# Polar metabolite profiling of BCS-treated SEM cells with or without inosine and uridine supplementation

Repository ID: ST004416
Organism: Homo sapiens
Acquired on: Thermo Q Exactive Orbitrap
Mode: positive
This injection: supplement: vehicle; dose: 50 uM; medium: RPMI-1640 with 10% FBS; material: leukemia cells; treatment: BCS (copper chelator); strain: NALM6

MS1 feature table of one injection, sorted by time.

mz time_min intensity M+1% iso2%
266.088 4.60 2.0e5 - -
150.104 4.60 1.6e5 - -
90.218 4.60 1.3e5 - -
730.536 4.60 7.9e4 - -
213.160 4.60 7.1e4 - -
830.904 4.60 7.1e4 - -
414.236 4.62 3.7e5 - -
413.023 4.62 1.6e5 - -
182.048 4.62 1.4e5 - -
84.620 4.62 1.0e5 - -
815.632 4.62 7.6e4 - -
118.081 4.64 2.6e5 - -
215.066 4.64 1.5e5 - -
164.143 4.64 1.4e5 - -
248.149 4.64 1.3e5 - -
101.071 4.66 1.4e5 - -
171.076 4.66 1.4e5 - -
606.871 4.66 1.3e5 - -
86.060 4.66 1.1e5 - -
126.055 4.66 9.6e4 - -
90.547 4.66 9.4e4 - -
355.005 4.66 8.4e4 - -
315.174 4.66 8.4e4 - -
271.038 4.68 9.8e4 - -
431.093 4.69 3.7e5 - -
193.090 4.69 2.3e5 - -
438.060 4.69 2.1e5 - -
260.076 4.69 1.7e5 - -
275.076 4.69 1.7e5 - -
217.071 4.69 1.0e5 - -
180.146 4.69 9.0e4 - -
140.070 4.69 8.4e4 - -
415.097 4.71 9.2e5 18 -
144.982 4.71 7.1e5 - -
173.128 4.71 4.0e5 - -
141.066 4.71 3.1e5 - -
245.076 4.71 2.3e5 - -
196.072 4.71 1.9e5 - -
281.140 4.71 1.6e5 - -
139.113 4.71 1.5e5 - -
